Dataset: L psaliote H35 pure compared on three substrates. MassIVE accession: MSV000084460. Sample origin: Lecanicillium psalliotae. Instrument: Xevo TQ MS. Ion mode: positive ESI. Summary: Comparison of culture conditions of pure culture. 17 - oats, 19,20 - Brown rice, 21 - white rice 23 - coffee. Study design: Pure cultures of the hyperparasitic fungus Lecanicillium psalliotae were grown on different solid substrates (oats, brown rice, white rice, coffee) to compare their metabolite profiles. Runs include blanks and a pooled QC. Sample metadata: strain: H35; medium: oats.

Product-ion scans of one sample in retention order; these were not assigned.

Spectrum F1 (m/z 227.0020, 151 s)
peak_list:
  99.9579: 32
  109.9655: 50
  114.9885: 40
  117.9395: 37
  127.9648: 34
  137.0967: 35
  138.1282: 50
  140.9495: 42
  145.0063: 41
  148.9060: 55
  168.0616: 46
  168.9472: 59
  174.0894: 39
  184.9974: 50
  185.0363: 37
  185.0715: 34
  186.0425: 35
  186.0663: 100
  187.0191: 52
  202.0575: 40
  209.0921: 45
  213.0981: 38

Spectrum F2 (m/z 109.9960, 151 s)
peak_list:
  94.0217: 100

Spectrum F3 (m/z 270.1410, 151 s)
peak_list:
  96.0429: 14
  98.0607: 10
  154.9671: 4
  157.0460: 7
  163.0354: 7
  169.0108: 6
  182.1577: 11
  183.1501: 30
  190.9485: 5
  192.0703: 10
  195.0336: 6
  201.0627: 4
  211.1447: 100
  212.1453: 24
  228.0722: 6
  229.0171: 7
  229.0343: 5
  229.0719: 8
  229.9966: 22
  230.9283: 5
  253.1651: 56
  254.1698: 7

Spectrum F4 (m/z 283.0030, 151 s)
peak_list:
  142.9917: 23
  169.0116: 31
  174.8836: 27
  175.0128: 23
  184.9062: 23
  197.0493: 86
  202.9204: 21
  210.0705: 21
  213.9001: 22
  218.8655: 21
  225.0665: 56
  226.0559: 33
  236.0843: 23
  238.0640: 100
  240.0695: 21
  240.8793: 29
  241.0319: 74
  242.0564: 22
  243.0971: 31
  244.0439: 33
  267.0134: 25
  268.0392: 21

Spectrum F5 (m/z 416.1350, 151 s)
peak_list:
  110.0626: 37
  176.0521: 30
  188.0707: 45
  202.0120: 100
  216.9782: 34
  260.8344: 27
  269.9003: 47
  274.8843: 71
  274.9944: 30
  284.1132: 49
  285.9383: 32
  302.9860: 27
  309.1923: 27
  330.1585: 50
  330.9357: 38
  334.8371: 53
  344.1718: 80
  347.2675: 33
  373.1645: 44
  376.9726: 29
  381.1200: 50
  381.1446: 38

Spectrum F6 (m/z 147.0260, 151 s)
peak_list:
  86.0173: 10
  87.0283: 8
  88.9833: 76
  95.0522: 10
  102.0096: 8
  102.0188: 42
  103.9627: 20
  105.9548: 40
  106.0287: 18
  109.9982: 17
  110.0355: 8
  119.0904: 10
  122.9845: 13
  128.0547: 19
  129.0217: 8
  130.0050: 100
  130.0145: 33
  130.0356: 11
  132.0461: 13
  132.0714: 11
  133.0484: 17
  134.0566: 10

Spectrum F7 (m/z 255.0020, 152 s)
peak_list:
  58.0661: 16
  83.0070: 16
  123.1144: 25
  126.1319: 27
  126.9829: 17
  143.0749: 16
  172.9980: 25
  176.0477: 49
  189.0177: 22
  191.0032: 20
  195.0675: 24
  196.1275: 24
  197.9759: 20
  200.0569: 29
  210.0746: 49
  211.0549: 22
  217.0114: 26
  236.1023: 37
  238.0647: 100
  239.0751: 42
  240.0494: 57
  240.0719: 41

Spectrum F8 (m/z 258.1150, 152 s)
peak_list:
  84.0812: 39
  109.9648: 38
  123.1154: 27
  133.0088: 100
  160.0783: 33
  166.9808: 36
  173.0526: 27
  174.9600: 38
  175.0115: 55
  175.0234: 47
  177.0654: 40
  187.9959: 30
  200.9588: 27
  203.0155: 86
  217.0245: 24
  219.0524: 29
  221.0274: 33
  222.0371: 33
  240.0715: 62
  242.0883: 32
  243.0399: 25
  243.1058: 36

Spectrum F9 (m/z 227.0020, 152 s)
peak_list:
  99.0041: 100
  99.9698: 55
  113.1312: 28
  117.9355: 56
  138.9641: 43
  140.9565: 73
  146.9050: 25
  162.0986: 45
  170.0143: 51
  185.0318: 23
  186.0433: 39
  187.0166: 32
  187.0351: 51
  187.0601: 23
  190.0401: 37
  196.0263: 37
  201.0513: 29
  208.0567: 36
  210.0787: 24
  211.0932: 60
  212.0809: 57
  213.0673: 23

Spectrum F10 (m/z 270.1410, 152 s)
peak_list:
  138.1294: 4
  141.0918: 3
  143.0275: 3
  183.0211: 7
  183.1517: 29
  185.9761: 4
  187.9543: 4
  188.0256: 5
  210.0690: 5
  211.1440: 100
  212.1455: 16
  225.0380: 4
  226.9924: 3
  229.0302: 6
  229.0590: 4
  233.0372: 5
  237.1418: 3
  238.0589: 7
  251.0502: 6
  253.1651: 31

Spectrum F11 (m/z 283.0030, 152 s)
peak_list:
  110.0731: 46
  135.9914: 18
  142.9822: 27
  155.0382: 18
  175.0158: 51
  194.0483: 18
  198.0299: 17
  199.0208: 18
  200.8557: 21
  201.9730: 19
  203.0102: 35
  211.0727: 34
  212.1156: 55
  214.0168: 59
  225.0722: 27
  238.0638: 100
  241.0685: 20
  243.0718: 54
  244.0331: 44
  257.1411: 48
  268.1125: 39
  269.1161: 23

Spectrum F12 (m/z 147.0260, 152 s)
peak_list:
  60.9863: 6
  78.9977: 35
  88.9826: 33
  105.0352: 5
  105.0606: 7
  105.9524: 23
  108.0472: 9
  118.0669: 8
  119.0585: 6
  121.0721: 9
  121.1092: 7
  122.0629: 7
  128.0504: 10
  130.0088: 100
  131.0622: 5
  132.0592: 6
  133.0237: 6
  133.0451: 9
  133.0535: 10
  137.0438: 6

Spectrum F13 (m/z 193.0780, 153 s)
peak_list:
  72.9376: 8
  99.0033: 9
  107.9613: 5
  109.9479: 7
  110.0730: 9
  113.9658: 54
  114.9972: 24
  129.0157: 41
  131.0274: 8
  133.0038: 7
  133.0236: 7
  136.0608: 8
  147.0257: 100
  149.1006: 10
  153.0579: 6
  154.0011: 7
  164.0600: 10
  164.0760: 20
  173.0300: 7
  174.0494: 7
  175.0222: 17
  177.0816: 5

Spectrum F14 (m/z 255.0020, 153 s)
peak_list:
  58.0669: 46
  60.0548: 40
  72.9379: 38
  87.0388: 80
  102.0907: 53
  123.1167: 100
  156.0977: 37
  170.9875: 71
  176.9628: 34
  195.0440: 31
  202.1046: 33
  212.9971: 41
  214.0320: 55
  215.0467: 41
  218.0125: 34
  223.2126: 46
  228.0854: 56
  229.0578: 38
  238.0698: 34
  239.0782: 78
  240.0446: 40
  240.0781: 37

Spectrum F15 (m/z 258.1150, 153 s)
peak_list:
  60.0042: 20
  102.0934: 17
  123.1164: 66
  133.0019: 28
  140.1456: 15
  142.9896: 88
  147.0251: 34
  159.0266: 33
  162.0261: 14
  170.9981: 29
  174.0199: 15
  175.0188: 100
  184.9999: 18
  202.1127: 17
  203.0128: 78
  214.0828: 33
  215.0455: 15
  215.8837: 17
  218.0200: 46
  221.0436: 30
  240.0750: 20
  243.0781: 34

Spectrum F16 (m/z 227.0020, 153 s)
peak_list:
  81.9513: 75
  140.9603: 44
  143.9948: 57
  157.0444: 66
  157.0734: 49
  158.9608: 48
  169.0042: 100
  178.1261: 48
  181.0424: 64
  185.0716: 49
  186.0344: 100
  186.0677: 45
  187.0072: 47
  188.0327: 73
  191.0751: 45
  206.1045: 47
  207.0264: 55
  209.0354: 89
  209.1663: 58
  210.1681: 62
  212.0770: 47
  213.0882: 50

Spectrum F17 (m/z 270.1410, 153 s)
peak_list:
  72.0788: 43
  112.0014: 25
  155.9880: 55
  171.0030: 25
  183.0258: 25
  183.9769: 31
  183.9879: 42
  185.0452: 53
  188.0376: 28
  210.0394: 65
  211.0601: 82
  211.1469: 91
  212.0388: 26
  214.9216: 31
  229.0305: 45
  229.0742: 49
  232.0312: 100
  235.0379: 25
  237.0385: 30
  252.0577: 29
  255.0892: 34
  270.1407: 46

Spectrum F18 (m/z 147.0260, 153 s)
peak_list:
  68.9861: 8
  78.9944: 6
  79.0022: 21
  80.0502: 14
  88.9804: 30
  91.0511: 8
  91.0581: 20
  102.0134: 12
  105.9514: 7
  118.0389: 7
  119.0343: 10
  121.0596: 12
  121.0894: 8
  124.0217: 18
  130.0081: 100
  132.0473: 14
  132.0693: 20
  132.0936: 8
  133.0027: 8
  133.0321: 7

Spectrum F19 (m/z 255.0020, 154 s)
peak_list:
  81.0728: 37
  102.0927: 54
  107.0363: 35
  123.1170: 100
  140.1408: 79
  145.0520: 40
  154.9641: 58
  173.0383: 29
  178.0859: 34
  194.0401: 46
  197.0044: 65
  198.0381: 39
  199.0178: 43
  199.1647: 34
  202.1031: 74
  214.0230: 27
  215.0203: 28
  215.0477: 30
  217.0297: 62
  236.0822: 32
  238.0297: 75
  240.0927: 30

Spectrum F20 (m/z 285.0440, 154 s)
peak_list:
  114.0598: 10
  133.9712: 9
  157.0452: 11
  176.9567: 9
  185.0377: 11
  205.9531: 15
  206.9767: 10
  206.9949: 10
  207.1031: 8
  223.9567: 10
  224.9995: 45
  227.1028: 20
  243.0840: 7
  244.0827: 11
  245.0315: 8
  246.9860: 9
  247.0213: 9
  247.9223: 11
  251.0921: 8
  267.0832: 9
  270.1032: 100
  271.1031: 21

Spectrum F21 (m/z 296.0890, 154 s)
peak_list:
  164.0942: 70
  165.0994: 3
  212.0491: 14
  238.0283: 4
  255.0845: 3
  256.0405: 100
  257.0406: 15
  257.0956: 3
  263.0492: 3
  281.0523: 5
  282.0601: 3

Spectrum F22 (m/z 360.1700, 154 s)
peak_list:
  102.0902: 9
  109.0303: 11
  160.0917: 11
  203.0547: 12
  208.0361: 23
  211.1037: 12
  220.0903: 13
  242.0567: 14
  260.1142: 100
  261.1150: 12
  271.0569: 11
  277.0977: 19
  280.9290: 19
  281.0887: 10
  282.0584: 21
  284.8172: 15
  301.0987: 9
  304.1335: 15
  305.0932: 10
  318.9719: 50
  321.0862: 23
  326.9802: 9

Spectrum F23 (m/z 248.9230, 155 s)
peak_list:
  136.0613: 40
  136.0703: 23
  147.0520: 8
  157.0067: 10
  162.9861: 15
  162.9998: 48
  163.0374: 8
  165.0136: 11
  178.9927: 9
  188.9061: 31
  189.1039: 11
  191.0189: 14
  205.0173: 9
  206.9178: 12
  206.9886: 100
  207.9869: 17
  208.0086: 14
  210.0269: 8
  211.0536: 14
  231.0018: 16
  233.1981: 9
  234.0880: 10

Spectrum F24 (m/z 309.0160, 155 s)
peak_list:
  79.0545: 7
  136.0605: 100
  137.0617: 6
  149.0630: 7
  180.9870: 7
  206.0739: 7
  221.0733: 7
  224.9940: 6
  225.9993: 10
  227.0161: 7
  230.0401: 8
  247.0544: 7
  248.0783: 9
  249.1202: 7
  263.0609: 7
  265.0271: 9
  266.1095: 10
  268.0428: 17
  270.0570: 8
  270.9602: 11
  271.0576: 8
  277.1253: 8

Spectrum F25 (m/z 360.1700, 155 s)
peak_list:
  84.0822: 29
  102.0894: 37
  195.0673: 35
  200.0348: 24
  208.0445: 22
  229.0542: 46
  237.0696: 26
  242.0621: 44
  258.9622: 27
  260.1107: 100
  260.9535: 24
  261.1063: 23
  297.9598: 27
  303.9430: 26
  312.9681: 29
  313.0963: 31
  313.9997: 60
  319.0077: 29
  320.0676: 30
  322.0537: 27
  324.0371: 34
  332.0966: 61

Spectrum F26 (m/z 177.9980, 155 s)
peak_list:
  96.9641: 91
  98.9618: 100
  99.9366: 15
  118.0318: 13
  121.0621: 11
  131.0688: 12
  136.0440: 11
  136.0627: 51
  137.0168: 12
  137.0285: 15
  137.0670: 19
  137.9884: 25
  139.9868: 26
  140.0462: 23
  145.0326: 15
  148.0709: 10
  160.0548: 11
  161.0414: 14
  162.0500: 12
  163.0412: 30
  164.0364: 37
  165.0377: 15

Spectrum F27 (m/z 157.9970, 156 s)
peak_list:
  91.0601: 5
  106.0534: 5
  106.9949: 3
  116.0478: 12
  116.9697: 3
  117.0386: 4
  117.0595: 3
  119.0353: 100
  119.0599: 4
  120.0384: 7
  129.0510: 4
  130.0674: 57
  131.0678: 12
  131.0767: 4
  132.0717: 7
  133.0676: 4
  133.1024: 3
  134.0577: 7
  143.0571: 6
  143.0964: 23
  146.0304: 4

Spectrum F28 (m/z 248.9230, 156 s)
peak_list:
  84.0782: 17
  116.9251: 16
  136.0610: 62
  144.9190: 21
  162.9956: 56
  166.9454: 16
  168.0563: 28
  185.0301: 19
  188.9085: 100
  192.9766: 37
  193.9779: 24
  206.1192: 37
  206.9190: 21
  206.9771: 23
  206.9893: 69
  207.9988: 51
  208.0194: 60
  210.0179: 24
  224.9296: 17
  230.0724: 23
  231.0729: 17
  232.0696: 18

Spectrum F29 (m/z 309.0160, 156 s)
peak_list:
  136.0691: 100
  148.0610: 64
  174.0718: 33
  180.0152: 30
  180.0880: 42
  185.0492: 48
  198.8892: 61
  225.8944: 44
  226.0072: 35
  226.0359: 28
  227.0379: 42
  229.1018: 69
  247.0577: 36
  266.0652: 39
  269.0347: 30
  269.0714: 46
  270.0282: 34
  271.0389: 32
  271.0566: 30
  282.1212: 59
  293.1079: 32
  295.1172: 59

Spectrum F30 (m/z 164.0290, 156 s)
peak_list:
  83.9308: 13
  83.9384: 11
  84.9387: 10
  84.9585: 43
  108.9626: 24
  117.0366: 10
  118.0615: 12
  120.0432: 21
  121.0760: 92
  122.9798: 10
  124.9574: 63
  125.9606: 41
  135.0447: 57
  135.0927: 12
  136.0440: 12
  137.0818: 14
  138.0076: 35
  147.0976: 22
  148.0361: 11
  148.1008: 100
  149.0479: 11
  152.0483: 12

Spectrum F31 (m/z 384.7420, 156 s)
peak_list:
  102.0927: 83
  123.1149: 100
  138.0288: 29
  202.1074: 26
  228.0445: 32
  232.0216: 26
  239.9076: 56
  285.1806: 49
  299.8215: 30
  302.1956: 31
  302.8620: 27
  324.0430: 39
  324.2200: 34
  325.9548: 27
  327.9734: 48
  342.9310: 42
  343.3402: 46
  349.0530: 31
  367.0719: 43
  367.1049: 30
  368.0794: 35
  368.2259: 40

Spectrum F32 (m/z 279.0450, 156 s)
peak_list:
  136.0624: 7
  196.0096: 6
  201.0449: 100
  202.0484: 12
  220.0580: 5
  243.1339: 5
  267.0057: 5

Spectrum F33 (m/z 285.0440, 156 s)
peak_list:
  112.0832: 22
  133.1072: 21
  136.0782: 22
  148.0298: 35
  160.9986: 21
  173.0442: 34
  176.1133: 44
  177.0557: 100
  200.0672: 35
  206.0462: 23
  229.0986: 21
  243.0080: 21
  243.0820: 54
  245.9687: 24
  246.9701: 32
  246.9855: 44
  247.0162: 30
  247.9872: 38
  251.0385: 24
  256.0483: 23
  267.0266: 23
  268.9817: 46

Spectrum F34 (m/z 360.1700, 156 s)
peak_list:
  95.0533: 53
  102.0887: 36
  102.0980: 100
  111.0588: 24
  123.1207: 27
  147.1189: 27
  164.8748: 28
  197.0179: 47
  200.0703: 32
  254.8695: 38
  282.1267: 45
  286.0032: 30
  288.9168: 36
  300.1306: 50
  301.1482: 19
  303.0566: 88
  303.0702: 28
  314.0128: 22
  324.0421: 32
  324.1434: 25
  342.1449: 48
  346.0945: 21

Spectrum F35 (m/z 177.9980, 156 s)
peak_list:
  96.9619: 100
  98.9650: 40
  117.0369: 21
  128.9486: 24
  132.0471: 17
  133.0743: 10
  136.0204: 18
  136.0632: 78
  137.0219: 11
  137.9857: 33
  139.9891: 98
  140.0199: 11
  140.0495: 28
  144.0464: 27
  151.0901: 15
  159.0226: 19
  159.0574: 17
  160.0392: 44
  161.0436: 17
  162.0670: 13
  163.0736: 16
  164.0352: 69

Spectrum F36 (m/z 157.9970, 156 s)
peak_list:
  67.0309: 4
  119.0359: 100
  130.0598: 28
  130.0690: 31
  131.0685: 7
  156.0667: 10

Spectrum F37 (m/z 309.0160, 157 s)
peak_list:
  136.0587: 19
  148.0611: 100
  163.0228: 20
  180.0900: 31
  188.0742: 15
  198.9844: 13
  211.0530: 25
  216.9919: 40
  220.9162: 13
  226.0246: 15
  235.0288: 18
  239.0127: 13
  249.0162: 13
  249.1154: 46
  267.0836: 17
  270.0429: 15
  271.0696: 13
  275.0625: 19
  282.0849: 21
  284.2028: 13
  295.0695: 13
  295.2126: 13

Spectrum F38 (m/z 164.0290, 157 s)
peak_list:
  82.0750: 13
  97.9464: 22
  107.0507: 9
  118.0309: 9
  122.0099: 11
  122.0995: 21
  123.0414: 33
  123.0517: 23
  123.9621: 10
  124.9564: 100
  127.0099: 15
  127.0605: 18
  134.0632: 8
  135.0439: 45
  135.0672: 25
  136.0741: 17
  139.0331: 12
  148.0223: 9
  148.0626: 9
  148.0729: 10
  148.1153: 10
  152.0514: 22

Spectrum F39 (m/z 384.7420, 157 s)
peak_list:
  102.0925: 100
  202.1116: 85
  246.8730: 30
  265.9941: 40
  273.0117: 36
  279.0830: 55
  281.9904: 45
  282.9871: 41
  284.1933: 81
  287.8708: 31
  299.0969: 38
  309.9343: 50
  313.0283: 34
  313.1400: 38
  325.0357: 66
  327.0355: 92
  327.2136: 44
  340.9375: 67
  349.0947: 32
  366.1288: 58
  368.2338: 33
  369.1129: 81

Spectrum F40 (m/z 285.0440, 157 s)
peak_list:
  86.0992: 46
  130.0735: 74
  145.0281: 65
  148.0632: 49
  156.0856: 47
  157.0043: 92
  160.9724: 42
  176.0670: 47
  177.0551: 54
  177.8911: 52
  188.9067: 60
  205.9048: 44
  209.0434: 59
  211.0145: 41
  221.0599: 60
  241.0226: 76
  243.0777: 53
  243.8716: 48
  245.0491: 100
  247.0035: 58
  247.0530: 55
  268.9732: 46

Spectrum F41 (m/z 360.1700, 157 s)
peak_list:
  81.0739: 11
  84.0819: 8
  84.9635: 12
  102.0913: 100
  103.0938: 7
  123.1168: 38
  176.0862: 10
  184.1716: 15
  197.0146: 17
  200.0594: 10
  260.9225: 11
  279.0621: 9
  281.1330: 9
  282.1211: 12
  283.1285: 14
  299.1276: 8
  299.1517: 8
  300.1287: 7
  300.9946: 9
  303.0537: 64
  321.0311: 7
  321.0645: 14

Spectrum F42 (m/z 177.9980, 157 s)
peak_list:
  55.9344: 7
  93.9736: 8
  96.9623: 80
  97.9646: 33
  98.9623: 100
  114.9741: 11
  120.0761: 15
  122.0608: 22
  128.9489: 14
  130.0602: 8
  136.0772: 12
  137.9863: 64
  138.9901: 8
  139.9906: 52
  140.0428: 7
  140.0533: 45
  151.0804: 8
  151.0894: 18
  153.0581: 7
  160.0400: 41
  161.0415: 11
  164.0685: 7

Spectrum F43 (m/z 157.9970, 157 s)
peak_list:
  93.0393: 3
  105.0355: 3
  116.0483: 5
  119.0368: 9
  119.0536: 7
  120.0520: 4
  130.0647: 100
  131.0689: 6
  132.0597: 9
  133.0582: 4
  133.0814: 6
  139.0530: 6
  143.0600: 4
  146.0686: 6
  156.0720: 15

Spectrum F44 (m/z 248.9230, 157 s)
peak_list:
  81.0696: 19
  102.0892: 16
  116.1086: 25
  120.9532: 12
  136.0578: 19
  137.0623: 30
  144.9097: 12
  144.9182: 36
  148.0731: 16
  160.0204: 13
  162.0450: 11
  164.0131: 17
  166.9730: 13
  177.0247: 13
  188.9053: 100
  204.9458: 19
  206.0785: 12
  206.9151: 30
  209.0034: 23
  209.0251: 23
  212.0214: 13
  233.0670: 13

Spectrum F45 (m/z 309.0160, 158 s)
peak_list:
  178.9636: 41
  180.0885: 50
  183.9919: 67
  187.9142: 42
  188.9881: 51
  205.0490: 37
  207.0920: 51
  210.0180: 40
  214.0369: 44
  227.9839: 37
  228.9991: 38
  261.0621: 35
  263.0392: 92
  265.0372: 41
  265.0780: 85
  267.0863: 63
  267.1051: 42
  268.1623: 46
  269.0856: 69
  270.0374: 100
  271.1159: 90
  292.9811: 41

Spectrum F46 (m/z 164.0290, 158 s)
peak_list:
  78.0502: 60
  95.0170: 17
  95.0585: 16
  97.9685: 22
  107.0508: 100
  117.0353: 47
  118.0633: 34
  120.0457: 18
  123.0451: 86
  124.9548: 38
  125.9618: 26
  135.0423: 81
  137.0893: 17
  138.0910: 17
  145.0435: 16
  146.0657: 22
  148.0431: 59
  148.0516: 21
  149.1058: 24
  150.0553: 20
  152.0446: 21
  164.0324: 26

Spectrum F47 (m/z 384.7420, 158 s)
peak_list:
  102.0931: 100
  123.1157: 39
  145.0508: 32
  190.0540: 32
  202.1115: 33
  217.0467: 26
  219.0153: 25
  233.0007: 26
  241.0561: 27
  243.1110: 28
  257.7977: 52
  258.8916: 25
  278.0868: 26
  283.0951: 31
  303.0101: 45
  339.0749: 27
  341.1257: 50
  345.1513: 34
  349.0633: 38
  350.1071: 29
  365.1225: 29
  366.1426: 37

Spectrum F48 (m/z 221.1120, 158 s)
peak_list:
  81.0687: 7
  95.9733: 12
  97.9692: 100
  102.0940: 15
  103.0957: 4
  111.9706: 4
  113.9620: 9
  123.1174: 10
  140.1461: 7
  140.9586: 7
  141.9575: 35
  142.9074: 16
  179.0346: 8
  180.0016: 4
  180.9922: 5
  183.0180: 4
  183.0302: 10
  183.0564: 5
  183.9328: 13
  204.1362: 5
  206.0009: 4
  207.0264: 4

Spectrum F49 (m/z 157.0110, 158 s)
peak_list:
  72.9863: 10
  102.0158: 5
  104.0323: 4
  104.0527: 9
  105.0709: 5
  112.0255: 3
  113.9707: 3
  114.0058: 8
  117.0128: 4
  129.0696: 3
  130.0652: 100
  130.1652: 7
  131.0696: 13
  134.0599: 4
  137.9968: 4
  138.0234: 9
  140.0274: 18
  140.0513: 9
  142.0657: 5
  142.0841: 6
  144.0736: 6
  146.0426: 4

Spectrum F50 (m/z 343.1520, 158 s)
peak_list:
  102.0965: 7
  130.0671: 23
  136.0620: 7
  155.0875: 7
  171.9616: 12
  197.1044: 6
  217.0249: 6
  217.9879: 6
  245.0261: 6
  252.0835: 16
  261.0080: 18
  262.9591: 7
  272.8336: 8
  284.1396: 68
  285.1027: 10
  285.1438: 24
  285.1569: 6
  302.9804: 13
  326.1645: 17
  327.1201: 100
  327.1660: 9
  328.0934: 15

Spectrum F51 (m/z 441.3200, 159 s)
peak_list:
  224.0216: 39
  244.0795: 40
  282.1184: 65
  282.9864: 62
  285.9098: 41
  297.1240: 45
  327.0788: 37
  330.1342: 42
  335.8060: 46
  343.9675: 67
  356.8535: 46
  357.0119: 45
  365.0163: 49
  373.1241: 83
  377.2100: 39
  377.9613: 37
  391.1487: 43
  402.0780: 60
  405.1492: 47
  423.0351: 84
  423.1415: 71
  423.1724: 100

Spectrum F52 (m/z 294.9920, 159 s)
peak_list:
  62.0552: 9
  136.0639: 100
  166.0964: 8
  177.1834: 9
  194.0849: 9
  195.0114: 12
  201.0452: 9
  210.0643: 16
  211.0574: 7
  213.8874: 9
  251.0655: 9
  253.0059: 12
  255.0215: 7
  255.0387: 7
  255.0865: 20
  255.0973: 7
  256.0986: 5
  256.2560: 6
  256.9696: 5
  257.0890: 7
  257.9872: 8
  279.1300: 8

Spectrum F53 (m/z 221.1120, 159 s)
peak_list:
  93.0717: 6
  97.9684: 100
  113.9651: 11
  124.8993: 7
  141.9589: 55
  142.9025: 31
  159.9778: 10
  161.0240: 7
  165.0520: 10
  179.0222: 27
  179.9988: 7
  180.0328: 11
  183.0008: 6
  183.0279: 14
  183.9349: 27
  189.0956: 8
  197.0259: 16
  204.0995: 7
  204.1330: 11
  206.0837: 7
  207.0422: 11
  207.1073: 10

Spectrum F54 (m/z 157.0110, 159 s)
peak_list:
  77.0404: 6
  106.9914: 9
  112.0262: 5
  113.9558: 8
  113.9682: 6
  116.0239: 7
  116.0591: 7
  128.0621: 10
  129.0562: 7
  129.0670: 8
  129.1682: 12
  130.0643: 100
  131.0438: 6
  131.0668: 30
  132.0461: 27
  141.0026: 10
  142.0746: 22
  143.0587: 7
  143.0831: 5
  146.0731: 5
  154.1371: 9
  155.0558: 6

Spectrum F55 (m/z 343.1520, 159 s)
peak_list:
  70.0695: 11
  85.0828: 7
  185.0014: 9
  193.0886: 7
  202.8799: 11
  218.0776: 8
  259.0290: 8
  284.1152: 8
  284.1301: 18
  284.1498: 8
  301.0704: 15
  304.9914: 9
  305.0192: 7
  305.0417: 7
  305.0807: 7
  305.9751: 22
  311.3293: 12
  326.1564: 8
  327.0968: 17
  327.1182: 100
  328.1203: 32
  329.1154: 7

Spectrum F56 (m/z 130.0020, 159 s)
peak_list:
  68.0183: 47
  78.0470: 53
  79.0542: 44
  92.0501: 41
  93.0364: 52
  103.0486: 59
  104.0590: 85
  107.0491: 41
  111.0350: 44
  117.0586: 88
  130.0053: 100

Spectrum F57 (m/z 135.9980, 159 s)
peak_list:
  67.0522: 25
  77.0380: 22
  80.0570: 9
  92.0507: 11
  93.0318: 19
  93.0552: 9
  94.0408: 8
  96.9609: 68
  108.0824: 100
  109.0640: 10
  117.0579: 11
  118.0626: 12
  119.0397: 10
  121.1385: 12
  128.9519: 25

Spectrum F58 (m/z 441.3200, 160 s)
peak_list:
  120.0397: 30
  158.0114: 20
  260.9496: 23
  288.8087: 22
  293.0245: 20
  302.1756: 19
  308.8809: 25
  329.0006: 21
  345.1362: 24
  352.9939: 19
  359.1192: 33
  368.8596: 20
  373.1249: 69
  378.9977: 33
  396.9942: 27
  403.9692: 22
  404.9971: 24
  405.1429: 34
  405.1634: 22
  423.1557: 100
  423.1745: 28
  425.9516: 22

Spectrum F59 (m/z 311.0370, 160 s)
peak_list:
  98.0626: 27
  104.0098: 37
  136.0655: 32
  166.9988: 47
  169.0134: 38
  185.0008: 54
  189.0450: 28
  198.9592: 63
  212.9978: 36
  224.0865: 42
  251.0546: 100
  263.1319: 39
  264.9808: 30
  265.0682: 33
  270.0443: 37
  272.8720: 28
  273.0256: 25
  274.9928: 49
  278.0950: 33
  295.0739: 30
  296.0468: 29
  297.0599: 29

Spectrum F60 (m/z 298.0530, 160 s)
peak_list:
  102.0903: 60
  136.0629: 83
  185.0009: 81
  196.9572: 50
  197.0078: 100
  197.9687: 49
  198.9130: 50
  204.9846: 42
  207.0434: 50
  208.0430: 43
  212.9934: 84
  214.9308: 41
  253.0268: 46
  255.0471: 71
  256.0427: 90
  257.0074: 46
  259.0244: 44
  280.0424: 46
  280.0775: 40
  281.0155: 57
  281.0635: 97
  282.0706: 62

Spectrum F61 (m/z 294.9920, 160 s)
peak_list:
  124.0377: 43
  136.0658: 81
  145.0502: 27
  166.9742: 27
  169.0072: 100
  183.0282: 49
  196.9533: 56
  202.1076: 36
  207.0408: 40
  209.1290: 29
  212.9981: 61
  213.0104: 31
  237.0349: 33
  251.0463: 35
  253.0260: 46
  254.0544: 46
  255.0428: 32
  256.9807: 33
  257.0469: 31
  264.0866: 45
  266.1001: 60
  279.0595: 29

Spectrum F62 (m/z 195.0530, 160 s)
peak_list:
  70.9616: 13
  72.9357: 24
  72.9854: 15
  97.9708: 12
  106.9924: 38
  113.9664: 59
  116.9772: 100
  123.1175: 12
  128.0619: 13
  136.0107: 13
  149.1061: 16
  154.0553: 13
  155.0379: 13
  166.0754: 12
  167.0888: 17
  174.0950: 15
  174.9708: 47
  176.0328: 18
  176.0514: 23
  177.0626: 20
  177.1074: 26
  178.0811: 36

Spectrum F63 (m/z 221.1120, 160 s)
peak_list:
  97.9686: 99
  113.9651: 21
  124.8945: 16
  134.0964: 32
  138.9681: 35
  141.9574: 35
  142.9078: 100
  161.0609: 16
  161.1096: 15
  164.0332: 15
  166.0785: 18
  178.1202: 14
  179.0271: 29
  180.1005: 15
  180.9634: 14
  181.0071: 14
  183.0195: 34
  183.0295: 31
  183.9316: 53
  184.0405: 21
  195.0190: 16
  206.0016: 13
